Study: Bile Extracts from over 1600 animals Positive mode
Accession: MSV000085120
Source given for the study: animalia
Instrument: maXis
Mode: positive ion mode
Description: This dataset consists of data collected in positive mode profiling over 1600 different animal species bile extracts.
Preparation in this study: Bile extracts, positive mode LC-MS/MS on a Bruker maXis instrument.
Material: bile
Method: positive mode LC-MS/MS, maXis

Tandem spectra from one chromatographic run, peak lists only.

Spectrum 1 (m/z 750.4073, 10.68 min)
709.3817: 100
711.3788: 62
710.3846: 51
712.3860: 21
226.9518: 17
158.9619: 5
216.9170: 5
750.3978: 4
616.5589: 4
693.3477: 3
200.9510: 3
713.3755: 2
270.9696: 2
696.3708: 2
294.9326: 2
709.1503: 2
617.5670: 2
710.2184: 2
711.1614: 2
683.4252: 2
655.3353: 2
710.1647: 2
693.2060: 2
711.2166: 2
162.0446: 2
203.0639: 2
243.9391: 1
694.2708: 1

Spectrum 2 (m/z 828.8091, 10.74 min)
226.9476: 100
216.9175: 36
352.8990: 27
158.9610: 26
420.8804: 20
430.9117: 18
218.9183: 11
488.8620: 9
526.2625: 9
294.9483: 9
270.9897: 7
362.8946: 7
362.9255: 6
557.9142: 6
217.0892: 6
227.9359: 5
472.9185: 5
566.8773: 5
134.9962: 5
430.8609: 5
526.2176: 4
422.9679: 4
270.9544: 4
354.8885: 4
669.1737: 4
136.1149: 4
200.9358: 4
316.9197: 4

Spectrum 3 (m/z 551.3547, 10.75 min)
551.3543: 100
281.0035: 7
200.9537: 7
212.9730: 6
171.0605: 6
158.9682: 6
284.2852: 5
256.2318: 5
299.3514: 5
172.0355: 5

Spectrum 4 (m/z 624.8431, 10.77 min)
622.0248: 100
226.9506: 69
158.9616: 34
216.9177: 31
623.0395: 25
218.9164: 22
200.9460: 21
540.0112: 18
621.9476: 15
340.3468: 8
622.9877: 8
311.2874: 7
353.9053: 7
216.8801: 7
135.0025: 7
351.9597: 7
413.9603: 7
175.0154: 6
226.8831: 6
477.9741: 5
354.8988: 5
558.0059: 5
475.9638: 5
354.8667: 5
435.0190: 5
296.6985: 5
622.4290: 5
264.2387: 4

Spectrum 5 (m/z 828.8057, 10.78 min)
226.9499: 100
216.9186: 24
158.9608: 21
352.9055: 18
362.9240: 12
270.9752: 10
218.9211: 10
430.9144: 9
294.9272: 8
420.8945: 8
336.9326: 8
134.9953: 7
284.9901: 6
422.8755: 6
200.9442: 6
420.8566: 6
354.8678: 6
354.0490: 5
526.2616: 5
526.1838: 5
566.8908: 5
336.8971: 4
334.0125: 4
423.9572: 4
243.9263: 4
264.9225: 4
341.0667: 4
406.8928: 4

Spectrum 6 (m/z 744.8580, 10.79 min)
200.9469: 100
270.9761: 31
226.9498: 29
134.9995: 18
336.9248: 14
158.9628: 12
268.9481: 8
201.9574: 7
216.9264: 7
404.8994: 7
271.9839: 6
678.5970: 6
294.9424: 5
272.0352: 5
462.8800: 5
742.4605: 4
498.8968: 4
320.8561: 4
270.9458: 4
355.0071: 4
469.8410: 4

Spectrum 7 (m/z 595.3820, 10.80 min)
595.3802: 100
158.9633: 24
226.9518: 20
264.2646: 16
200.9493: 12
252.2692: 9
252.8698: 8
284.2691: 8
362.9225: 7
340.3487: 7
325.2127: 7
157.0243: 7
156.9886: 6
134.9847: 6
243.1214: 6
303.2920: 6
312.3278: 5

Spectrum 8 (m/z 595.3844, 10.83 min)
595.3894: 100
226.9466: 29
200.9489: 15
158.9583: 14
264.2711: 13
312.3335: 11
243.1104: 6
394.8803: 6
282.2727: 6
274.9375: 6
411.1802: 5
254.9549: 5
186.9486: 5
311.3015: 5
593.4938: 5

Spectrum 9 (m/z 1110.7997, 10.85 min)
226.9494: 100
430.9123: 75
362.9240: 64
498.9059: 55
158.9629: 28
566.8943: 27
702.8765: 17
294.9384: 17
634.8615: 15
226.8872: 11
227.9491: 8
430.8249: 7
270.9826: 7
802.8230: 6
447.8980: 6
770.8493: 6
327.2304: 6
572.9042: 6
326.8180: 6
200.9502: 5
974.8422: 5
245.9577: 5
699.8135: 5
852.7237: 5
298.0229: 5

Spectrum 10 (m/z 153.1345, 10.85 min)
153.1364: 100
96.0780: 13
125.1049: 7
97.0808: 6
125.0816: 5
111.0833: 5

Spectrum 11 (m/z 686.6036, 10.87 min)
686.6014: 100
683.4229: 25
226.9469: 19
684.4310: 18
226.9173: 8
216.9219: 6
218.9085: 4
616.5585: 4
158.9601: 4
280.9896: 4
683.3076: 4
200.9427: 3
212.0443: 3
362.9327: 3

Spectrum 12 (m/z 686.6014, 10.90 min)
686.5964: 100
683.4329: 24
684.4117: 15
226.9417: 12
683.3668: 8
158.9572: 8
200.9471: 7
620.5289: 5
619.5205: 5
218.9142: 4
280.9547: 4
666.7626: 4
243.9362: 4
619.4727: 4
270.9698: 4
346.9856: 4
294.9375: 3
347.2806: 3
276.9859: 3
345.0081: 3

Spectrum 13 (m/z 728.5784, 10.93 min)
660.5889: 100
661.5887: 41
685.4274: 18
662.6063: 15
226.9451: 13
662.5642: 11
686.4404: 9
663.5948: 9
200.9517: 8
542.4899: 7
685.2819: 7
294.9330: 6
661.3005: 5
666.4739: 5
158.9650: 4
687.4141: 4
252.8618: 4
660.4011: 4
216.9161: 4
683.5555: 4
682.5868: 4
663.5137: 3
164.9862: 3
362.9286: 3
218.9184: 3
475.9937: 3

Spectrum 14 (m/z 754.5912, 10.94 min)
686.6046: 100
687.6007: 38
688.6125: 25
226.9466: 24
710.3906: 19
711.3613: 11
687.5394: 10
158.9585: 9
686.4854: 9
216.9166: 8
243.9299: 8
708.5874: 8
280.9646: 7
619.5225: 7
162.0543: 7
620.5195: 6
712.3932: 6
200.9491: 6
689.6149: 6
687.4573: 5
713.4058: 5
294.9099: 5
352.8854: 5
147.1085: 4
685.4109: 4

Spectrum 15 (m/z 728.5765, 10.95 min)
660.5911: 100
661.5892: 49
685.4383: 14
662.5994: 14
158.9619: 8
686.4296: 7
662.5356: 6
216.9213: 6
226.9517: 6
662.4966: 5
135.0036: 5
663.6171: 4
661.4536: 4
543.4979: 3
200.9533: 3
663.5411: 3
344.2454: 3
591.5167: 3
683.5667: 3
595.3980: 2
243.9394: 2
542.4822: 2
218.9041: 2
386.9283: 2
198.9580: 2
610.9509: 2

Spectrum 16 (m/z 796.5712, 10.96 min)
660.5859: 100
661.5922: 38
226.9470: 18
662.6089: 17
135.0018: 7
430.9065: 6
200.9507: 6
660.3773: 6
216.9166: 5
158.9532: 4
320.9515: 4
727.4634: 3
728.4802: 3
218.9204: 3
660.3051: 3

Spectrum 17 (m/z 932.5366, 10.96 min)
226.9503: 100
158.9626: 29
294.9375: 17
660.6021: 8
661.5825: 6
227.9521: 3
200.9541: 3
228.9571: 3
270.9755: 3
362.9291: 3
660.4964: 3
294.9071: 3
135.0010: 3
394.8862: 3
430.9201: 3
216.9062: 2
176.0602: 2
336.9362: 2
352.9038: 2
662.5557: 2
662.6066: 2
732.9547: 2
467.2769: 2
693.5988: 2
226.8707: 2
242.0259: 2
488.8657: 2
265.9232: 2

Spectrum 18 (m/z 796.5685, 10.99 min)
660.5839: 100
661.5866: 46
662.5973: 33
226.9549: 18
158.9614: 9
725.5587: 7
430.9243: 7
661.5099: 7
660.4296: 7
175.0351: 6
395.0101: 6
218.8828: 5
420.9007: 5
661.3844: 5
255.9762: 5
134.9978: 5
264.2694: 5
216.9327: 4
286.0149: 4
522.9741: 4
270.8291: 4
664.6134: 4
362.9181: 4

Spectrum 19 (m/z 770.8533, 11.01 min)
226.9500: 100
362.9275: 21
158.9617: 20
430.9168: 8
294.9313: 5
227.9525: 2
158.9259: 2
270.9688: 2
162.0449: 2
566.8748: 1
298.0263: 1
158.9061: 1
294.8800: 1
363.9205: 1

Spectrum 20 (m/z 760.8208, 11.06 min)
226.9518: 100
216.9203: 51
200.9519: 22
158.9633: 20
294.9365: 14
430.9201: 13
227.9573: 12
135.0023: 12
352.8983: 12
354.8877: 12
200.9203: 11
270.9770: 10
296.9986: 10
693.6240: 10
355.0324: 8
420.8781: 8
692.6266: 8
218.9236: 8
488.8817: 7
162.0418: 7
336.9222: 7
404.8760: 7
294.8914: 7
692.5963: 6
228.9512: 6
284.8848: 6
353.9249: 6
352.9739: 6

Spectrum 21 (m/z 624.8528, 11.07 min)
622.0303: 100
226.9489: 57
216.9212: 39
623.0342: 22
158.9599: 18
200.9537: 14
331.9568: 9
311.3014: 8
475.9880: 7
216.8477: 7
539.9979: 7
218.9182: 6
539.9417: 6
216.8923: 5
413.9814: 5
134.0128: 5
477.9936: 5
225.9636: 5
420.8703: 5
218.9986: 4
242.8993: 4
218.8929: 4
494.0107: 4
541.0135: 4
139.0294: 4
520.0075: 4

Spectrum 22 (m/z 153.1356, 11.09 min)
153.1366: 100
125.1076: 12
97.0702: 6
111.0865: 5
96.0743: 5
125.0846: 5

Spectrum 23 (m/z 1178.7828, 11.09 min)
430.9163: 100
226.9497: 70
566.8872: 40
498.9100: 33
362.9279: 32
634.8799: 22
702.8586: 22
499.9027: 20
158.9608: 17
294.9473: 15
362.8898: 11
566.8383: 11
770.8578: 10
431.8926: 10
838.8537: 9
294.9184: 9
336.9307: 8
906.8341: 7
702.7048: 7
676.8330: 7
430.8065: 6
498.8190: 6
270.9750: 6
500.9424: 6
298.0123: 5
652.9055: 5
1110.7009: 5
661.5964: 5

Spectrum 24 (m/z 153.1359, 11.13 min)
153.1368: 100
125.0993: 10
96.0735: 7
109.0765: 5

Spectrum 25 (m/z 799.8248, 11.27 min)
226.9479: 100
362.9243: 16
158.9597: 13
430.9134: 11
392.8865: 11
661.5887: 10
294.9417: 9
660.5656: 9
430.8777: 7
256.9618: 7
200.9470: 6
135.0014: 6
255.9776: 6
336.9453: 5
216.9131: 5
227.9439: 5
132.9787: 5
566.8908: 5
328.0464: 5
369.0031: 5
265.9603: 5
270.9803: 5
134.9854: 5
661.3470: 5
420.8374: 4

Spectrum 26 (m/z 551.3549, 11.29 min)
551.3520: 100
213.0175: 10
465.2277: 7
280.8972: 6
163.0107: 5
214.0111: 5

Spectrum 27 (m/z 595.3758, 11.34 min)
595.3809: 100
158.9608: 18
226.9476: 16
200.9442: 7
255.0694: 7
106.9524: 6
312.3034: 6
323.0396: 5
255.9214: 5
256.9569: 5
252.8314: 5
191.0262: 5

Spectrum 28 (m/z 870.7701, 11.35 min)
226.9480: 100
362.9285: 36
158.9562: 19
294.9353: 18
430.9027: 18
270.9807: 9
200.9497: 7
256.9609: 7
135.0016: 7
227.9518: 6
227.9322: 6
244.9855: 5
134.9615: 5
270.9460: 5
243.9265: 5
394.8872: 5
460.8540: 5
702.8788: 5
634.8898: 4
326.8974: 4
498.8998: 4
269.9872: 4
532.9915: 4
312.0498: 4
329.2304: 4
430.8332: 4
359.8900: 4

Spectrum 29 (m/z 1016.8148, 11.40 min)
226.9509: 100
270.9795: 33
200.9472: 22
336.9290: 17
158.9619: 17
404.9156: 16
406.9487: 15
430.9177: 14
474.9186: 12
674.6053: 12
472.8996: 11
294.9413: 9
430.8811: 9
362.9205: 8
336.8835: 7
362.8022: 7
608.8541: 7
135.0002: 7
227.9406: 6
362.8777: 6
545.8514: 6
883.7617: 5
542.9532: 5
340.1077: 5
489.8923: 5
676.8477: 5
255.9255: 5
339.0354: 5

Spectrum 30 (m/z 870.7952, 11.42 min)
226.9496: 100
362.9139: 22
158.9654: 22
430.9064: 20
498.8904: 13
294.9243: 10
329.0380: 8
226.8986: 8
158.9199: 6
270.9646: 6
702.8718: 6
513.0052: 6
540.8743: 5
255.9669: 5
251.9751: 5

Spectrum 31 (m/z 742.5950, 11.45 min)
674.6125: 100
200.9507: 55
675.6080: 48
226.9524: 36
674.5356: 27
270.9749: 25
336.9312: 25
676.6129: 24
134.9981: 19
226.9136: 9
200.9121: 8
696.5700: 8
265.9524: 8
404.8955: 7
677.6055: 7
156.9822: 7
404.9236: 6
362.9443: 6
674.4578: 6
267.0959: 6
158.9629: 6
671.5618: 6
283.9782: 6
674.3857: 5
675.3707: 5
678.6072: 5

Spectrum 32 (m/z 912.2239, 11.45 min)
226.9506: 100
912.2167: 94
158.9592: 39
357.0575: 18
299.0600: 15
706.6206: 14
167.0610: 13
297.9901: 12
909.7657: 12
361.0305: 11
437.1966: 9
498.8965: 9
674.5947: 9
362.9133: 9
298.0291: 9
200.9430: 9
336.9308: 8
227.0372: 8
437.9478: 8
158.9388: 8
226.0466: 7
355.0699: 7
420.9828: 7
295.0970: 7
162.1023: 7
294.9272: 7
240.0948: 7
363.9272: 7

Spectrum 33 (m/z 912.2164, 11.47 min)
912.2094: 100
226.9506: 58
158.9594: 32
239.0904: 20
909.7929: 16
357.0680: 15
294.9363: 13
362.9235: 11
360.0197: 10
431.0773: 9
361.0329: 9
301.0582: 8
355.0514: 8
359.0001: 8
356.0552: 7
270.9747: 7
432.1009: 7
169.0584: 7
167.0484: 7
241.0570: 6
302.0640: 6
437.1759: 6
225.0377: 6
430.9232: 6
359.0258: 6
298.0212: 6
358.0610: 6
200.9495: 6

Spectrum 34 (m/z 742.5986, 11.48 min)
674.6061: 100
200.9519: 50
675.6080: 47
226.9515: 19
270.9760: 17
676.6011: 13
671.5952: 13
158.9583: 10
336.9326: 10
676.6613: 10
134.9999: 9
674.4938: 8
670.6241: 8
672.6297: 7
677.6342: 6
227.9573: 5
670.5852: 4
404.9113: 4
200.8949: 4
447.8983: 4
268.9644: 4
696.5813: 4
267.0573: 3
540.8631: 3
196.9894: 3
404.9751: 3
671.4607: 3

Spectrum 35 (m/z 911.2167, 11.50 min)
911.2162: 100
226.9521: 74
362.9258: 24
355.0656: 20
158.9614: 16
239.0903: 16
431.0856: 14
361.0238: 13
299.0649: 13
356.0688: 13
167.0552: 12
360.0326: 12
430.9083: 11
359.0320: 11
301.0534: 9
294.9397: 8
357.0665: 8
226.0468: 7
241.0924: 7
498.9082: 6
429.0844: 6
200.9501: 6
228.9555: 6
415.0414: 6
302.0658: 6
240.0945: 6
373.0711: 5
430.0883: 5

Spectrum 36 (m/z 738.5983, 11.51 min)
670.6080: 100
226.9490: 84
674.6076: 47
671.6176: 46
158.9627: 14
670.5266: 13
430.9129: 11
671.5374: 10
674.4953: 9
200.9503: 9
294.9499: 8
675.6183: 8
362.9302: 8
265.9633: 6
339.0451: 6
285.0668: 5
680.4410: 5
162.0541: 5
397.2041: 5

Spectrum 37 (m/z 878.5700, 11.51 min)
226.9479: 100
158.9600: 61
200.9482: 15
270.9703: 13
404.9204: 10
226.9073: 9
227.9497: 9
675.5820: 8
134.9985: 8
336.9318: 7
269.9663: 7
674.6020: 6
362.9145: 6
430.9131: 5
405.9666: 5
472.8613: 5
875.6572: 5
336.8989: 5
516.9941: 5
431.9127: 4
645.9042: 4
420.9003: 4

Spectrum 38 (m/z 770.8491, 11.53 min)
226.9492: 100
158.9596: 15
362.9218: 13
294.9369: 7
430.9180: 5
706.6260: 3
227.9495: 2
175.0384: 1
700.6106: 1
200.9478: 1
498.8888: 1
430.8622: 1

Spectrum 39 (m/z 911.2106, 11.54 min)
911.2103: 100
226.9484: 45
355.0681: 16
362.9244: 15
239.0925: 15
359.0256: 15
158.9619: 12
299.0603: 11
430.9154: 11
429.0831: 10
241.0869: 8
360.0259: 7
431.0861: 7
361.0280: 7
301.0546: 7
357.0598: 7
356.0650: 6
430.0831: 6
240.0975: 6
294.9317: 5
355.0374: 5
225.0185: 5
167.0488: 4
200.9531: 4
225.0422: 4
373.0818: 4
300.0620: 4
227.0011: 4

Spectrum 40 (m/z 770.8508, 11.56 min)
226.9496: 100
158.9591: 22
362.9192: 19
430.9138: 10
227.9525: 9
294.9389: 5
706.6128: 4
706.6592: 2
228.9622: 2
298.0019: 2
498.9039: 2
176.0576: 2
363.9247: 2
430.8437: 1
270.9533: 1
362.8250: 1
428.9489: 1
431.9235: 1
226.8781: 1
295.9272: 1
768.6207: 1

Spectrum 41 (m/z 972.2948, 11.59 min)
226.9514: 100
430.9142: 49
362.9196: 49
498.8860: 16
294.9437: 15
566.8838: 10
227.9491: 6
634.8893: 5
431.9123: 5
500.7679: 4
629.9175: 4
671.6103: 4
135.0035: 4
432.8820: 3
158.9607: 3
909.8478: 3
644.5596: 3
148.9692: 3
210.2563: 3

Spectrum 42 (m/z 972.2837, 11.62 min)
226.9493: 100
430.9124: 56
362.9244: 46
498.9030: 17
158.9609: 16
566.8839: 10
226.8995: 8
362.8535: 6
294.9214: 6
243.9408: 5
270.9564: 4
909.8027: 4
227.9529: 4
216.9227: 4
404.9311: 3
567.8513: 3
545.9508: 3
634.8686: 3
636.7928: 3

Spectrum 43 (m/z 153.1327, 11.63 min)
153.1331: 100
111.0876: 16
125.1016: 15
96.0752: 13
96.0538: 5
138.0885: 4
112.0556: 4
97.0742: 4

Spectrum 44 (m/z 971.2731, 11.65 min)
226.9479: 100
430.9143: 48
362.9184: 46
498.9027: 15
294.9314: 14
200.9510: 10
227.9542: 9
158.9463: 8
226.9068: 5
363.9358: 5
270.9788: 5
644.6176: 5
498.8546: 5
270.9374: 4
258.9596: 4
265.9584: 4
115.9478: 4
373.2098: 4
495.1999: 4

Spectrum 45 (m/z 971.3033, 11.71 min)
226.9489: 100
362.9229: 50
430.9139: 35
158.9629: 20
294.9350: 18
498.9033: 12
566.8951: 10
634.8676: 7
270.9858: 5
566.7416: 5
634.8115: 4
243.9332: 4
227.9584: 4
216.9185: 4
341.0793: 4

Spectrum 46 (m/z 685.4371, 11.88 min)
685.4282: 100
683.4283: 74
683.3542: 15
158.9659: 10
226.9514: 8
683.3149: 7
107.9643: 5
348.0083: 5
672.3190: 5

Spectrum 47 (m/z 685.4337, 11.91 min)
685.4321: 100
683.4366: 60
683.3391: 11
158.9548: 9
226.9550: 7
315.1725: 5

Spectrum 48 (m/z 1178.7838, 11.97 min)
226.9503: 100
362.9222: 36
430.8889: 28
294.9382: 26
158.9621: 21
498.8991: 20
770.8607: 20
566.8937: 17
634.8466: 17
909.8120: 12
702.8461: 11
634.8951: 11
770.8187: 10
910.7685: 9
474.9196: 7
226.8976: 7
838.7906: 7
135.0187: 5
721.6624: 5
909.7189: 5
1042.6545: 5
566.8024: 5
564.9655: 5

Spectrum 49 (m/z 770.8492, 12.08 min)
226.9494: 100
362.9237: 21
158.9605: 18
294.9384: 12
227.9526: 6
430.9173: 5
430.8930: 5
498.8926: 3
200.9490: 3
134.9957: 2
494.9932: 2
228.9397: 2
498.8345: 2
229.9922: 2
280.9981: 2
226.8512: 1
293.0142: 1
243.9398: 1

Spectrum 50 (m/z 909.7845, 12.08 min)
226.9500: 100
909.7822: 35
362.9283: 29
430.9097: 26
294.9402: 19
158.9594: 15
498.8995: 8
363.9362: 7
605.5600: 7
227.9484: 5
336.9202: 5
628.5458: 5
627.5015: 5
499.8928: 4
352.8961: 4
298.0033: 4
566.9012: 3
603.5433: 3
431.9081: 3
228.9543: 3
625.5111: 3
606.5373: 3
604.5121: 3
295.9289: 3
364.9113: 3

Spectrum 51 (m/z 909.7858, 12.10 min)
226.9488: 100
362.9240: 38
909.7874: 37
158.9605: 20
430.9069: 19
294.9343: 11
200.9463: 6
270.9634: 5
431.9202: 4
628.5185: 4
227.9605: 4
627.5220: 4
605.5423: 4
430.8419: 3
498.9013: 3
505.8703: 3
608.8355: 3
627.4792: 3
149.1250: 2
363.9166: 2
605.4521: 2
528.8643: 2
159.9482: 2
294.8210: 2
603.4962: 2
107.9617: 2
354.0242: 2
121.0631: 2
